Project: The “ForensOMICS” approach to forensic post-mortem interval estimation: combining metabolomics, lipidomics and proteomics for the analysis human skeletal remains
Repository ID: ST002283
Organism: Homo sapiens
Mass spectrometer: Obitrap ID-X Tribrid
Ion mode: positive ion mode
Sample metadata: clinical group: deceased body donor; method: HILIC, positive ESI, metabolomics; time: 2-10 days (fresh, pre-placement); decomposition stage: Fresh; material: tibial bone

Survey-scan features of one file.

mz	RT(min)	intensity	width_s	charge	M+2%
167.0786	3.74	1.1e5	7	-	-
269.1124	3.74	9.3e4	4	-	-
286.1390	3.74	9.1e4	4	-	-
128.0701	3.74	8.0e4	4	-	-
583.7432	3.74	5.4e4	5	-	-
262.1155	3.74	4.9e4	10	-	-
310.1367	3.74	4.8e4	5	-	-
336.1522	3.74	4.7e4	5	-	-
175.1201	3.74	4.7e4	4	-	-
600.3817	3.74	4.7e4	5	-	-
385.2077	3.74	4.6e4	12	-	-
115.0749	3.74	4.4e4	4	-	-
103.9552	3.74	4.4e4	14	-	-
222.1481	3.74	4.3e4	5	-	-
236.0910	3.75	4.9e4	6	-	-
522.3542	3.75	3.9e4	5	-	-
135.0912	3.77	9.1e4	5	-	-
240.1336	3.77	5.9e4	9	-	-
627.4353	3.78	4.7e4	8	-	-
279.1056	3.79	4.9e4	5	-	-
328.2657	3.80	7.1e4	16	-	-
143.0810	3.80	4.3e4	5	-	-
152.1066	3.82	5.6e4	4	-	-
249.0839	3.82	5.6e4	13	-	-
710.4461	3.82	5.6e4	5	-	-
227.1020	3.82	5.0e4	21	-	-
667.3073	3.82	4.9e4	5	-	-
713.0077	3.82	4.4e4	6	-	-
166.0970	3.83	1.6e5	6	-	-
668.9815	3.83	4.1e4	14	-	-
186.1231	3.84	5.3e4	5	-	-
294.2460	3.84	4.8e4	5	-	-
142.0969	3.85	1.6e5	2	-	-
293.2427	3.87	2.7e5	5	-	-
215.1747	3.87	2.6e5	5	1	-
506.2595	3.87	9.5e4	6	-	-
594.9453	3.87	6.9e4	8	-	-
110.0597	3.87	5.8e4	6	-	-
373.1715	3.87	5.4e4	6	-	-
626.0615	3.87	4.9e4	5	-	-
236.0999	3.87	4.8e4	6	-	-
411.2232	3.87	4.8e4	12	-	-
123.0913	3.87	4.4e4	9	-	-
214.1180	3.87	4.4e4	17	-	-
819.5087	3.87	4.3e4	6	-	-
142.0970	3.88	2.9e5	3	-	-
113.1069	3.88	2.7e5	5	-	-
142.1222	3.88	2.4e5	3	-	-
370.2082	3.88	1.7e5	8	1	-
858.0982	3.88	1.3e5	6	-	-
229.1176	3.88	1.1e5	11	-	-
173.4600	3.88	1.1e5	3	-	-
217.1540	3.88	9.1e4	5	-	-
353.1812	3.88	8.6e4	12	-	-
315.2632	3.88	7.9e4	4	-	-
185.0915	3.88	6.9e4	10	-	-
251.1845	3.88	6.8e4	25	-	-
270.1439	3.88	6.6e4	5	-	-
145.1331	3.88	6.4e4	4	-	-
242.1492	3.88	6.1e4	6	-	-
578.7451	3.88	5.4e4	9	-	-
343.1970	3.88	5.3e4	6	-	-
144.1014	3.88	5.0e4	4	-	-
757.0339	3.88	5.0e4	21	-	-
108.0803	3.88	4.6e4	5	-	-
519.0411	3.88	4.2e4	9	-	-
334.2214	3.91	2.4e5	5	-	-
226.1179	3.91	1.8e5	11	-	-
125.1069	3.91	1.4e5	6	-	-
244.1284	3.91	1.3e5	5	-	-
309.1526	3.91	1.1e5	5	-	-
194.1170	3.91	9.5e4	23	-	-
157.0966	3.91	6.0e4	6	-	-
280.0959	3.91	4.9e4	69	-	-
158.1535	3.91	4.8e4	13	-	-
393.1936	3.91	4.7e4	9	-	-
284.1232	3.91	4.6e4	8	-	-
708.5096	3.91	4.1e4	16	-	-
112.0613	3.92	7.1e4	3	-	-
323.1318	3.92	5.6e4	6	-	-
321.1538	3.92	5.1e4	7	-	-
172.1075	3.93	2.7e5	6	-	-
209.0914	3.93	1.6e5	5	-	-
200.1024	3.93	1.4e5	6	-	-
173.4590	3.93	1.1e5	9	-	-
201.1227	3.93	7.5e4	5	-	-
139.0497	3.93	5.4e4	7	-	-
343.1369	3.93	5.3e4	5	-	-
248.0999	3.93	5.1e4	5	-	-
252.1335	3.93	4.1e4	5	-	-
238.0581	3.93	4.0e4	4	-	-
146.1171	3.94	1.5e5	5	-	-
183.0758	3.94	1.3e5	6	-	-
174.0868	3.95	1.4e5	5	-	-
296.1213	3.95	8.6e4	7	-	-
182.0918	3.95	6.3e4	6	-	-
337.1474	3.95	4.6e4	7	-	-
366.1746	3.96	2.9e5	6	-	-
496.3389	3.96	2.3e5	5	1	-
251.0995	3.96	2.2e5	6	-	-
399.1869	3.96	2.1e5	6	1	-
113.0705	3.96	1.8e5	5	-	-
378.1766	3.96	9.8e4	6	-	-
749.0366	3.96	8.5e4	20	-	-
320.1209	3.96	8.5e4	5	-	-
298.1389	3.96	8.4e4	6	-	-
418.2056	3.96	7.4e4	5	-	-
479.3087	3.96	7.3e4	9	-	-
457.2399	3.96	7.2e4	4	-	-
436.2161	3.96	6.6e4	6	-	-
309.1048	3.96	6.4e4	6	-	-
287.1229	3.96	5.8e4	7	-	-
280.1263	3.96	5.5e4	8	-	-
155.0810	3.96	5.5e4	6	-	-
393.2093	3.96	5.4e4	12	-	-
444.2445	3.96	4.7e4	9	-	-
356.1921	3.96	4.3e4	7	-	-
228.1587	3.96	4.2e4	8	-	-
392.1902	3.97	2.9e5	9	-	-
327.1654	3.97	2.8e5	5	-	-
344.1922	3.97	1.2e5	5	-	-
721.5050	3.97	1.1e5	12	1	-
203.0397	3.97	1.0e5	8	-	-
396.2235	3.97	1.0e5	5	-	-
361.1088	3.97	9.2e4	5	-	-
256.1284	3.97	6.9e4	8	-	-
418.1691	3.97	6.3e4	6	-	-
307.1385	3.97	6.2e4	6	-	-
141.0654	3.97	5.9e4	6	-	-
887.6076	3.97	5.2e4	23	-	-
539.7170	3.97	4.9e4	13	-	-
305.3025	3.97	4.1e4	36	-	-
690.9947	3.97	4.1e4	21	-	-
716.4357	3.97	4.0e4	3	-	-
184.1075	3.98	2.4e5	5	-	-
201.1592	3.98	1.7e5	5	-	-
365.1431	3.98	5.8e4	5	-	-
228.1336	3.98	1.4e5	5	-	-
140.0524	3.98	9.3e4	5	-	-
250.1156	3.98	8.4e4	5	-	-
121.0392	3.98	7.9e4	5	-	-
181.0578	3.98	7.8e4	5	-	-
300.1908	3.98	6.5e4	3	-	-
367.1778	3.98	5.1e4	6	-	-
822.5710	3.98	5.0e4	15	-	-
211.1071	3.98	5.0e4	9	-	-
341.1811	3.98	4.8e4	5	-	-
627.4347	3.98	4.4e4	4	-	-
210.0843	3.99	6.1e4	5	-	-
266.1103	4.00	2.5e5	9	1	-
199.1071	4.00	5.1e4	12	-	-
381.1745	4.00	5.0e4	3	-	-
108.0804	4.00	4.1e4	9	-	-
382.2081	4.01	4.4e4	7	-	-
102.1050	4.02	9.9e4	3	-	-
226.0679	4.02	5.9e4	5	-	-
131.0810	4.03	6.3e4	10	-	-
533.8408	4.03	6.1e4	10	-	-
508.9931	4.03	4.6e4	20	-	-
282.1053	4.03	4.0e4	5	-	-
764.5466	4.04	8.9e4	3	-	-
173.4613	4.05	2.0e5	5	-	-
103.0992	4.05	1.1e5	5	-	-
555.8539	4.05	6.7e4	12	-	-
120.0803	4.05	6.5e4	4	-	-
280.0893	4.05	5.8e4	3	-	-
282.1188	4.05	5.0e4	5	-	-
305.3024	4.05	4.1e4	14	-	-
101.0592	4.07	1.6e5	2	-	-
102.1053	4.08	1.3e5	2	-	-
186.2210	4.08	5.5e4	5	-	-
245.1124	4.08	5.2e4	4	-	-
274.1389	4.08	5.1e4	7	-	-
332.1265	4.08	4.1e4	5	-	-
660.4829	4.09	2.9e5	27	-	-
508.6588	4.09	1.8e5	2	-	-
537.6750	4.09	1.8e5	5	-	-
563.4017	4.09	1.7e5	12	-	-
160.1306	4.09	1.4e5	5	-	-
638.9711	4.09	1.4e5	4	-	-
549.0606	4.09	9.7e4	14	-	-
771.0492	4.09	9.7e4	9	-	-
394.3518	4.09	9.5e4	23	-	-
744.5812	4.09	9.3e4	15	1	-
389.2570	4.09	9.3e4	12	-	-
521.3342	4.09	8.8e4	9	-	-
577.8671	4.09	8.1e4	10	-	-
597.7496	4.09	7.4e4	11	-	-
519.0409	4.09	7.4e4	3	-	-
622.4394	4.09	7.3e4	20	-	-
514.3890	4.09	7.3e4	12	-	-
644.4071	4.09	7.1e4	6	-	-
424.3628	4.09	6.8e4	20	-	-
923.6355	4.09	6.7e4	10	2	-
160.0931	4.09	6.2e4	5	-	-
754.4725	4.09	6.1e4	10	-	-
612.7592	4.09	6.0e4	9	-	-
492.3757	4.09	5.9e4	5	-	-
572.9320	4.09	5.6e4	20	-	-
688.4333	4.09	5.5e4	10	-	-
452.3938	4.09	5.3e4	39	-	-
555.3120	4.09	5.1e4	6	-	-
784.4874	4.09	5.0e4	16	-	-
543.3398	4.09	4.6e4	7	-	-
534.7194	4.09	4.5e4	5	-	-
697.4388	4.09	4.3e4	20	-	-
158.0243	4.10	1.5e5	5	-	-
800.5582	4.10	5.8e4	17	-	-
732.4586	4.10	5.7e4	7	-	-
902.6258	4.10	5.0e4	16	-	-
102.0627	4.10	5.0e4	6	-	-
651.4542	4.10	4.7e4	20	-	-
888.1087	4.10	4.1e4	31	-	-
345.2306	4.10	4.0e4	19	-	-
141.1130	4.11	1.7e5	5	-	-
160.6803	4.11	1.1e5	5	-	-
159.5380	4.11	1.0e5	5	-	-
103.0862	4.11	4.0e4	20	-	-
822.5550	4.12	5.2e4	4	1	-
522.3543	4.13	2.1e5	7	1	-
161.1143	4.13	1.4e5	5	-	-
550.9191	4.13	4.9e4	18	-	-
249.1227	4.13	4.3e4	10	-	-
651.7878	4.13	4.2e4	15	-	-
118.0858	4.14	2.6e5	7	-	-
523.3341	4.15	1.5e5	8	-	-
643.9060	4.15	1.4e5	17	-	-
173.4588	4.15	1.3e5	5	-	-
328.1968	4.15	1.0e5	5	-	-
144.1127	4.15	9.6e4	5	-	-
636.7789	4.15	8.8e4	8	-	-
268.0897	4.15	8.2e4	5	-	-
112.0865	4.15	7.5e4	6	-	-
624.9553	4.15	5.1e4	9	-	-
666.1293	4.15	5.0e4	10	3	-
366.1744	4.15	4.8e4	3	-	-
525.0413	4.15	4.8e4	2	-	-
580.4280	4.16	9.3e4	6	-	-
170.0919	4.16	6.7e4	5	-	-
567.6944	4.16	5.0e4	5	-	-
253.1151	4.18	1.3e5	4	-	-
322.1365	4.18	9.4e4	14	-	-
441.2450	4.18	8.4e4	6	-	-
385.2079	4.18	8.2e4	7	-	-
523.6685	4.18	6.8e4	14	-	-
524.7073	4.18	6.6e4	12	-	-
428.2497	4.18	6.3e4	6	-	-
155.1175	4.18	6.0e4	4	-	-
153.0656	4.18	5.7e4	4	-	-
289.2365	4.18	5.3e4	5	-	-
583.7437	4.18	4.9e4	4	-	-
125.0706	4.18	4.9e4	8	-	-
331.0011	4.18	4.8e4	46	-	-
295.2259	4.18	4.1e4	98	-	-
277.1274	4.18	4.0e4	12	-	-
231.1332	4.19	1.9e5	7	-	-
113.1069	4.19	1.4e5	5	-	-
300.1545	4.19	1.2e5	15	-	-
150.0579	4.19	8.9e4	5	-	-
607.7623	4.19	7.5e4	9	-	-
363.1649	4.19	6.8e4	7	-	-
249.1590	4.19	6.7e4	5	-	-
172.0398	4.19	6.5e4	5	-	-
424.2186	4.19	6.4e4	8	-	-
311.1704	4.19	6.1e4	5	-	-
385.1482	4.19	4.7e4	5	-	-
384.2238	4.19	4.7e4	5	-	-
632.2930	4.19	4.1e4	6	-	-
133.0313	4.20	1.8e5	5	-	-
464.2983	4.22	4.2e4	4	-	-
734.0180	4.24	2.8e5	26	-	-
836.0850	4.24	2.1e5	4	2	-
665.4172	4.24	2.1e5	3	-	-
778.0438	4.24	1.6e5	27	-	-
624.4541	4.24	1.3e5	31	-	-
154.0970	4.24	1.2e5	5	-	-
705.0099	4.24	1.1e5	3	-	-
156.0763	4.24	1.1e5	5	-	-
351.1634	4.24	1.0e5	6	-	-
721.5051	4.24	1.0e5	2	-	-
478.9739	4.24	1.0e5	25	-	-
160.1327	4.24	1.0e5	3	-	-
158.1283	4.24	9.9e4	4	-	-
552.4820	4.24	9.5e4	3	-	-
312.1545	4.24	9.4e4	7	-	-
143.0810	4.24	9.2e4	11	-	-
139.0473	4.24	8.0e4	5	-	-
275.1017	4.24	6.7e4	5	-	-
685.5633	4.24	5.7e4	5	-	-
612.4248	4.24	4.7e4	8	-	-
141.1017	4.24	4.7e4	5	-	-
247.1070	4.24	4.5e4	4	-	-
489.2424	4.24	4.5e4	8	-	-
716.4349	4.24	4.0e4	11	-	-
772.6123	4.25	1.5e5	24	-	-
327.2004	4.25	1.5e5	34	-	-
775.4820	4.25	1.2e5	3	-	-
696.4358	4.25	1.2e5	24	1	-
622.1030	4.25	1.2e5	7	-	-
822.0696	4.25	1.2e5	4	-	-
797.9971	4.25	1.2e5	7	-	-
669.3225	4.25	1.2e5	4	1	-
477.3089	4.25	1.1e5	4	-	-
820.0104	4.25	1.1e5	3	-	-
901.6228	4.25	1.1e5	14	-	-
378.1746	4.25	9.0e4	5	-	-
508.4559	4.25	8.1e4	41	-	-
480.4251	4.25	8.0e4	3	-	-
349.1827	4.25	8.0e4	6	-	-
110.0596	4.25	7.9e4	6	-	-
469.3598	4.25	7.6e4	5	-	-
865.5944	4.25	7.5e4	4	-	-
863.5342	4.25	7.2e4	4	-	-
793.0621	4.25	7.1e4	8	-	-
536.4018	4.25	6.9e4	8	-	-
841.5216	4.25	6.8e4	4	-	-
690.9948	4.25	6.2e4	8	-	-
327.3806	4.25	6.1e4	19	-	-
848.5122	4.25	5.9e4	4	-	-
665.7950	4.25	5.2e4	3	-	-
467.2602	4.25	5.1e4	5	-	-
627.1000	4.25	5.1e4	32	-	-
757.0335	4.25	4.9e4	9	-	-
646.9688	4.25	4.8e4	31	-	-
337.1477	4.25	4.8e4	13	-	-
282.1439	4.25	4.6e4	12	-	-
815.0748	4.25	4.5e4	18	-	-
479.2554	4.25	4.5e4	4	-	-
945.6490	4.25	4.3e4	8	2	-
597.5117	4.25	4.3e4	14	-	-
924.6386	4.25	4.3e4	7	-	-
550.9190	4.25	4.3e4	49	-	-
356.1921	4.25	4.1e4	9	-	-
177.0241	4.27	5.6e4	6	-	-
329.1810	4.27	5.2e4	8	-	-
357.1763	4.27	4.2e4	9	-	-
124.0865	4.28	2.8e5	5	-	-
144.0651	4.29	6.7e4	7	-	-
365.1795	4.29	5.1e4	6	-	-
523.2808	4.29	4.6e4	7	-	-
114.1022	4.30	1.4e5	5	-	-
607.4278	4.30	1.4e5	6	-	-
511.3261	4.30	1.1e5	8	-	-
583.4082	4.30	9.1e4	4	-	-
111.0913	4.30	7.9e4	24	-	-
666.1288	4.30	7.6e4	4	-	-
158.0919	4.30	7.6e4	4	-	-
508.3747	4.30	6.8e4	6	-	-
467.8018	4.30	6.7e4	6	-	-
379.1586	4.30	5.4e4	6	-	-
455.2608	4.30	5.4e4	4	-	-
602.9419	4.30	5.3e4	3	-	-
501.2681	4.30	5.1e4	5	-	-
278.1103	4.30	4.9e4	4	-	-
523.7820	4.30	4.9e4	4	-	-
477.2423	4.30	4.7e4	4	-	-
722.5078	4.30	4.6e4	15	-	-
470.2235	4.30	4.2e4	4	-	-
776.4844	4.30	4.2e4	12	-	-
184.1075	4.31	5.3e4	5	-	-
240.0949	4.31	5.2e4	11	-	-
126.1021	4.32	4.0e4	4	-	-
236.0999	4.33	7.3e4	5	-	-
252.0948	4.33	5.3e4	5	-	-
597.0452	4.33	4.4e4	10	-	-
214.1180	4.34	4.7e4	5	-	-
137.0453	4.35	7.2e4	5	-	-
128.1065	4.35	6.9e4	5	-	-
518.3195	4.36	6.0e4	9	-	-
532.2389	4.37	8.9e4	7	1	-
281.1233	4.38	5.3e4	5	-	-
479.6426	4.38	4.1e4	8	-	-
115.0749	4.39	4.4e4	5	-	-
762.5312	4.40	7.6e4	8	-	-
252.1084	4.40	6.3e4	6	-	-
527.0400	4.40	4.9e4	3	-	-
132.1015	4.41	5.1e4	7	-	-
463.0786	4.42	6.2e4	6	-	-
280.0592	4.42	5.5e4	6	-	-
279.0691	4.43	2.9e5	5	-	-
343.0312	4.43	2.6e5	5	-	-
278.0613	4.43	1.7e5	4	-	-
371.1922	4.43	1.4e5	8	-	-
281.0672	4.43	1.3e5	5	-	-
307.1368	4.43	1.2e5	7	-	-
173.4589	4.43	1.1e5	4	-	-
345.0291	4.43	1.1e5	5	-	-
285.1549	4.43	1.0e5	6	-	-
100.0866	4.43	7.8e4	5	-	-
268.1283	4.43	7.1e4	7	-	-
158.0919	4.43	6.2e4	5	-	-
162.0082	4.43	4.7e4	6	-	-
225.9936	4.43	4.5e4	5	-	-
156.1127	4.43	4.5e4	8	-	-
763.5340	4.43	4.5e4	6	-	-
221.0161	4.44	1.1e5	7	-	-
297.0460	4.44	1.0e5	8	-	-
223.0143	4.44	5.8e4	6	-	-
200.1024	4.46	2.3e5	6	-	-
183.0758	4.46	2.3e5	6	-	-
